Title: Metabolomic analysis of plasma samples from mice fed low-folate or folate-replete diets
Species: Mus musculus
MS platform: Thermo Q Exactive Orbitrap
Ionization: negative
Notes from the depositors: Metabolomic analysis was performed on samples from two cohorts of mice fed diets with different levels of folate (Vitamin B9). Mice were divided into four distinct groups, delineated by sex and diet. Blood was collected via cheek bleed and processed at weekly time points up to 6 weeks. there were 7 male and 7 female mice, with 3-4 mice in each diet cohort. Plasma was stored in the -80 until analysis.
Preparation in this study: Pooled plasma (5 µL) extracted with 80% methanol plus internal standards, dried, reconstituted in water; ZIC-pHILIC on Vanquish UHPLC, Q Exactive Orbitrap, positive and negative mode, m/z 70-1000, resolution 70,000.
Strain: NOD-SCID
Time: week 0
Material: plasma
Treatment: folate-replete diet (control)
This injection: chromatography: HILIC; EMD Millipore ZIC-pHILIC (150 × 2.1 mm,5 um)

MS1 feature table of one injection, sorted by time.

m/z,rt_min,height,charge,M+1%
115.071,4.69,4.2e5,1,6
117.020,4.69,1.6e5,-,-
145.051,4.69,1.5e5,-,-
399.059,4.69,8.2e4,-,-
164.058,4.69,7.0e4,-,-
114.936,4.71,3.9e5,-,-
73.030,4.71,2.2e5,-,-
322.078,4.73,1.7e5,-,-
240.086,4.73,1.1e5,-,-
437.215,4.73,9.0e4,1,23
223.076,4.73,5.8e4,-,-
392.070,4.75,1.7e5,1,15
144.031,4.75,4.2e4,-,-
358.881,4.77,6.7e4,-,-
139.007,4.79,3.7e5,-,-
224.057,4.79,1.9e5,1,11
221.031,4.79,1.2e5,-,-
218.100,4.79,7.9e4,1,26
129.020,4.81,2.4e5,-,-
88.041,4.81,7.9e4,-,-
188.057,4.81,4.6e4,-,-
209.082,4.81,4.5e4,-,-
276.932,4.83,1.2e5,-,-
199.098,4.83,4.1e4,-,-
190.051,4.83,4.0e4,-,-
174.056,4.85,1.5e5,-,-
110.036,4.85,6.3e4,-,-
235.073,4.85,5.4e4,-,-
117.056,4.87,8.1e4,-,-
164.003,4.87,4.4e4,-,-
114.936,4.89,4.3e5,-,-
147.067,4.89,8.1e4,-,-
156.103,4.91,6.9e4,-,-
201.089,4.93,1.1e5,-,-
462.174,4.93,5.0e4,-,-
194.046,4.93,4.9e4,-,-
425.014,4.95,9.4e4,-,-
265.045,4.97,6.5e4,-,-
167.018,4.97,5.7e4,-,-
244.066,4.97,4.8e4,-,-
418.169,4.99,2.3e5,1,15
82.954,5.01,4.6e5,-,-
84.951,5.01,1.6e5,-,-
165.069,5.01,5.9e4,-,-
445.983,5.01,4.6e4,-,-
243.063,5.03,4.2e5,-,-
188.987,5.03,3.2e5,-,-
327.025,5.03,1.9e5,-,-
79.957,5.03,1.2e5,-,-
375.160,5.03,8.7e4,-,-
279.039,5.03,7.1e4,-,-
329.021,5.03,5.9e4,-,-
174.091,5.03,4.2e4,-,-
353.116,5.03,4.1e4,-,-
132.868,5.05,4.0e5,-,-
168.014,5.05,3.3e5,-,-
156.076,5.05,2.6e5,-,-
351.134,5.05,2.5e5,1,24
410.088,5.05,1.6e5,-,-
214.092,5.05,5.3e4,-,-
385.188,5.05,4.0e4,-,-
204.065,5.07,1.4e5,-,-
164.066,5.07,1.3e5,-,-
306.059,5.07,6.0e4,-,-
166.011,5.07,5.2e4,-,-
110.025,5.07,5.0e4,-,-
167.017,5.07,5.0e4,-,-
329.040,5.07,4.7e4,-,-
412.104,5.07,4.3e4,-,-
113.036,5.07,4.2e4,-,-
167.022,5.09,3.1e5,1,17
348.065,5.09,2.5e5,-,-
361.161,5.09,1.9e5,-,-
425.121,5.09,1.2e5,1,20
169.062,5.09,4.5e4,-,-
208.062,5.09,4.2e4,-,-
410.158,5.11,2.4e5,1,20
79.957,5.11,1.4e5,-,-
339.040,5.11,8.4e4,-,-
206.997,5.11,8.0e4,-,-
166.076,5.11,6.7e4,-,-
427.137,5.11,5.6e4,-,-
417.961,5.11,5.6e4,-,-
135.045,5.12,1.6e5,-,-
163.041,5.12,1.4e5,-,-
420.185,5.12,1.1e5,-,-
267.060,5.12,1.0e5,-,-
174.041,5.12,8.8e4,-,-
427.030,5.12,7.1e4,-,-
144.067,5.12,6.1e4,-,-
188.000,5.12,4.4e4,-,-
166.011,5.12,4.3e4,-,-
264.001,5.14,1.5e5,-,-
84.009,5.16,8.1e4,-,-
363.003,5.18,4.5e4,-,-
132.868,5.20,3.8e5,-,-
283.142,5.22,1.1e5,-,-
285.800,5.22,5.4e4,-,-
355.017,5.24,1.3e5,-,-
263.024,5.26,4.4e5,1,9
254.073,5.26,5.3e4,-,-
190.073,5.26,4.9e4,-,-
167.035,5.26,3.9e4,-,-
353.035,5.28,3.9e5,-,-
135.067,5.28,4.8e4,-,-
155.002,5.28,4.0e4,-,-
132.868,5.30,4.3e5,-,-
117.037,5.30,1.4e5,-,-
326.125,5.30,8.9e4,-,-
195.014,5.30,4.6e4,-,-
178.018,5.32,7.2e4,-,-
326.089,5.32,5.6e4,-,-
443.033,5.34,1.3e5,1,20
292.892,5.34,5.0e4,-,-
142.051,5.36,2.4e5,-,-
232.925,5.36,2.4e5,-,-
133.051,5.36,1.7e5,-,-
173.958,5.36,1.0e5,-,-
233.925,5.36,4.3e4,-,-
310.903,5.36,4.3e4,-,-
154.948,5.38,5.0e5,-,-
226.084,5.38,2.2e5,1,11
122.968,5.38,5.2e4,-,-
157.014,5.40,1.0e5,-,-
254.123,5.40,6.1e4,-,-
232.930,5.40,4.0e4,-,-
150.023,5.42,6.6e4,-,-
386.194,5.44,6.3e4,-,-
467.142,5.44,4.4e4,-,-
139.007,5.46,5.1e5,-,-
281.126,5.46,1.1e5,-,-
411.091,5.46,7.1e4,-,-
162.961,5.46,5.2e4,-,-
510.039,5.50,4.3e4,-,-
160.041,5.52,5.4e4,-,-
300.157,5.52,4.7e4,-,-
336.073,5.54,5.1e5,1,19
336.899,5.54,2.9e5,-,-
886.560,5.54,1.7e5,-,-
296.764,5.54,9.4e4,-,-
358.055,5.54,6.2e4,-,-
396.866,5.54,5.9e4,-,-
857.525,5.54,5.6e4,-,-
155.947,5.54,5.2e4,-,-
861.556,5.54,5.1e4,1,49
342.136,5.54,4.9e4,-,-
250.076,5.54,4.7e4,-,-
96.985,5.54,4.6e4,-,-
116.036,5.54,4.4e4,-,-
243.088,5.54,4.2e4,-,-
338.897,5.54,4.1e4,-,-
199.073,5.54,3.9e4,-,-
206.047,5.56,1.3e5,-,-
419.012,5.56,8.6e4,-,-
191.020,5.56,7.7e4,-,-
317.052,5.56,6.7e4,-,-
343.065,5.56,6.4e4,-,-
337.899,5.56,6.0e4,-,-
309.120,5.56,4.1e4,-,-
311.169,5.56,4.0e4,-,-
200.062,5.58,2.3e5,-,-
207.078,5.58,1.5e5,-,-
180.034,5.58,1.5e5,-,-
204.088,5.58,1.0e5,-,-
204.982,5.58,5.6e4,-,-
260.918,5.58,4.2e4,-,-
134.865,5.60,3.7e5,-,-
103.015,5.60,3.1e5,-,-
136.863,5.60,2.1e5,-,-
465.305,5.60,1.4e5,-,-
206.997,5.60,1.3e5,-,-
887.566,5.60,8.5e4,-,-
164.036,5.60,6.6e4,-,-
359.126,5.60,6.6e4,-,-
386.183,5.60,5.2e4,-,-
213.077,5.60,4.5e4,-,-
89.046,5.62,4.4e5,-,-
142.088,5.62,1.6e5,-,-
354.038,5.62,8.7e4,-,-
230.053,5.62,7.6e4,-,-
161.065,5.62,4.3e4,-,-
214.833,5.64,4.7e5,-,-
304.053,5.64,3.6e5,-,-
192.002,5.64,2.7e5,-,-
265.148,5.64,1.3e5,-,-
205.868,5.64,1.2e5,-,-
103.999,5.64,9.9e4,-,-
426.931,5.64,8.5e4,-,-
311.070,5.64,6.8e4,-,-
293.125,5.64,6.4e4,-,-
301.768,5.64,5.7e4,-,-
272.973,5.66,4.6e5,-,-
253.039,5.66,4.2e5,-,-
189.058,5.66,3.6e5,-,-
225.796,5.66,3.2e5,-,-
335.045,5.66,2.6e5,-,-
231.049,5.66,2.0e5,-,-
347.957,5.66,1.9e5,-,-
365.968,5.66,1.2e5,-,-
130.084,5.66,1.2e5,-,-
130.048,5.66,1.1e5,-,-
144.046,5.66,1.1e5,-,-
193.998,5.66,9.9e4,-,-
146.061,5.66,9.1e4,-,-
466.057,5.66,9.1e4,-,-
310.130,5.66,7.8e4,-,-
212.835,5.68,4.8e5,-,-
375.023,5.68,4.1e5,-,-
368.071,5.68,2.3e5,-,-
216.831,5.68,2.2e5,-,-
297.048,5.68,2.2e5,-,-
190.051,5.68,1.9e5,-,-
283.164,5.68,1.8e5,-,-
159.030,5.68,1.0e5,-,-
237.005,5.68,9.7e4,-,-
302.060,5.68,8.0e4,-,-
335.903,5.68,7.9e4,-,-
162.023,5.68,7.4e4,-,-
312.732,5.68,7.1e4,-,-
174.988,5.68,6.7e4,-,-
221.801,5.70,4.8e5,-,-
101.025,5.70,2.7e5,-,-
187.070,5.70,8.8e4,-,-
324.167,5.71,4.4e5,-,-
161.046,5.71,3.1e5,-,-
187.109,5.71,2.8e5,-,-
215.054,5.71,2.1e5,-,-
113.025,5.71,2.0e5,-,-
252.965,5.71,1.1e5,-,-
194.906,5.71,1.1e5,-,-
215.083,5.71,8.8e4,-,-
259.921,5.71,8.7e4,-,-
164.072,5.73,4.3e5,-,-
289.986,5.73,3.7e5,-,-
465.056,5.73,3.4e5,-,-
168.051,5.73,2.4e5,-,-
130.092,5.73,2.2e5,-,-
186.055,5.73,1.9e5,-,-
485.169,5.73,1.6e5,-,-
89.042,5.73,1.5e5,-,-
238.128,5.73,1.3e5,-,-
395.137,5.73,1.3e5,-,-
330.943,5.73,1.0e5,-,-
136.101,5.75,2.4e5,-,-
272.980,5.75,1.5e5,-,-
131.085,5.75,1.3e5,-,-
114.024,5.77,3.9e5,-,-
179.956,5.77,1.5e5,-,-
226.969,5.79,1.9e5,-,-
127.898,5.79,1.3e5,-,-
71.014,5.81,4.0e5,-,-
177.958,5.81,2.9e5,-,-
125.900,5.81,2.5e5,-,-
187.112,5.81,2.1e5,-,-
925.715,5.81,1.4e5,-,-
187.031,5.83,3.0e5,-,-
186.974,5.83,2.8e5,-,-
296.764,5.83,1.5e5,-,-
133.032,5.83,1.5e5,-,-
172.019,5.83,1.3e5,-,-
187.013,5.83,1.0e5,-,-
89.034,5.85,4.5e5,-,-
89.016,5.85,4.2e5,-,-
298.990,5.85,1.7e5,-,-
261.079,5.85,1.5e5,-,-
270.102,5.85,1.4e5,-,-
123.057,5.85,1.3e5,-,-
186.976,5.87,2.6e5,-,-
91.031,5.87,2.1e5,-,-
146.046,5.87,1.8e5,-,-
184.098,5.87,1.4e5,-,-
450.160,5.87,1.1e5,-,-
116.935,5.89,3.0e5,-,-
107.934,5.89,2.5e5,-,-
294.766,5.89,1.8e5,-,-
199.001,5.89,1.0e5,-,-
200.105,5.89,9.9e4,-,-
300.113,5.89,8.6e4,-,-
100.986,5.91,1.4e5,-,-
247.064,5.93,1.1e5,-,-
264.161,5.93,9.2e4,-,-
848.603,5.93,8.8e4,-,-
843.565,5.93,7.4e4,-,-
284.268,5.93,4.8e4,-,-
207.831,5.95,1.9e5,-,-
171.103,5.95,1.3e5,-,-
248.974,5.95,7.1e4,-,-
73.030,5.96,2.5e5,-,-
202.109,5.96,9.8e4,-,-
894.592,5.96,8.0e4,-,-
93.019,5.96,4.9e4,-,-
159.030,5.96,4.8e4,-,-
110.025,5.96,4.7e4,-,-
96.985,5.96,4.5e4,-,-
205.833,5.98,4.6e5,-,-
194.046,5.98,2.2e5,-,-
160.098,5.98,5.8e4,-,-
340.925,5.98,4.6e4,-,-
203.835,6.00,4.3e5,-,-
159.887,6.00,1.5e5,-,-
292.768,6.00,1.5e5,-,-
273.077,6.00,1.4e5,-,-
186.906,6.00,7.0e4,-,-
285.800,6.00,6.9e4,-,-
158.127,6.00,5.4e4,-,-
236.954,6.00,4.5e4,-,-
280.904,6.00,4.1e4,-,-
146.966,6.02,4.4e5,-,-
313.932,6.02,1.4e5,-,-
150.921,6.02,1.1e5,-,-
128.072,6.02,7.9e4,-,-
323.136,6.02,6.5e4,-,-
235.954,6.04,2.6e5,-,-
324.073,6.04,1.0e5,-,-
161.885,6.04,7.9e4,-,-
444.200,6.04,6.3e4,-,-
339.928,6.04,5.7e4,-,-
170.119,6.04,4.9e4,-,-
332.122,6.06,7.3e4,-,-
352.052,6.06,6.5e4,-,-
250.818,6.06,5.6e4,-,-
152.920,6.08,6.8e4,-,-
132.092,6.10,7.3e4,-,-
125.900,6.12,2.3e5,-,-
270.129,6.12,1.1e5,-,-
136.035,6.12,7.8e4,-,-
263.023,6.12,5.7e4,-,-
136.101,6.16,1.5e5,-,-
330.070,6.16,1.3e5,-,-
304.053,6.16,8.5e4,-,-
215.067,6.16,6.7e4,-,-
157.013,6.16,6.4e4,-,-
131.085,6.16,5.5e4,-,-
281.151,6.16,4.3e4,-,-
426.191,6.16,4.0e4,-,-
351.057,6.16,4.0e4,-,-
114.936,6.18,5.1e5,-,-
169.099,6.18,2.9e5,1,12
406.135,6.18,1.9e5,1,19
478.162,6.18,1.5e5,1,22
122.073,6.18,1.4e5,-,-
268.071,6.18,1.0e5,-,-
130.084,6.18,9.4e4,-,-
166.062,6.18,9.0e4,-,-
243.135,6.18,8.7e4,-,-
384.154,6.18,6.7e4,-,-
181.037,6.18,6.3e4,-,-
280.237,6.18,4.9e4,-,-
370.145,6.18,4.1e4,-,-
289.056,6.20,4.7e5,1,14
116.035,6.20,2.5e5,-,-
173.009,6.20,1.9e5,-,-
198.865,6.20,1.3e5,-,-
169.018,6.20,9.9e4,-,-
130.081,6.20,8.4e4,-,-
219.078,6.20,6.9e4,-,-
221.155,6.20,5.5e4,-,-
130.931,6.20,4.7e4,-,-
329.049,6.20,4.7e4,-,-
125.036,6.20,4.4e4,-,-
163.074,6.20,4.3e4,-,-
365.092,6.20,3.9e4,-,-
178.073,6.22,2.5e5,-,-
535.155,6.22,9.9e4,1,30
140.083,6.22,7.9e4,-,-
557.138,6.22,7.6e4,-,-
74.025,6.22,5.9e4,-,-
156.067,6.22,5.0e4,-,-
231.099,6.22,4.6e4,-,-
230.115,6.24,3.1e5,-,-
184.073,6.24,1.5e5,-,-
154.062,6.24,1.3e5,-,-
94.983,6.24,4.1e4,-,-
160.062,6.26,2.8e5,-,-
206.972,6.26,7.0e4,-,-
543.141,6.26,5.9e4,-,-
211.098,6.26,5.3e4,-,-
217.053,6.26,5.2e4,-,-
167.108,6.26,4.6e4,-,-
295.970,6.26,3.9e4,-,-
293.972,6.28,6.6e4,-,-
347.147,6.30,7.2e4,-,-
216.969,6.30,6.1e4,-,-
425.113,6.30,4.3e4,-,-
119.035,6.32,4.9e5,-,-
320.162,6.32,2.2e5,1,15
396.117,6.32,9.7e4,-,-
306.769,6.32,8.8e4,-,-
190.073,6.32,8.6e4,-,-
418.099,6.32,5.0e4,-,-
151.007,6.32,4.8e4,-,-
267.036,6.32,4.5e4,-,-
110.072,6.32,4.3e4,-,-
334.079,6.32,4.0e4,-,-
217.836,6.34,2.8e5,-,-
295.771,6.34,2.0e5,-,-
217.083,6.34,1.8e5,-,-
449.025,6.34,1.6e5,-,-
313.737,6.34,9.3e4,-,-
128.030,6.34,9.3e4,-,-
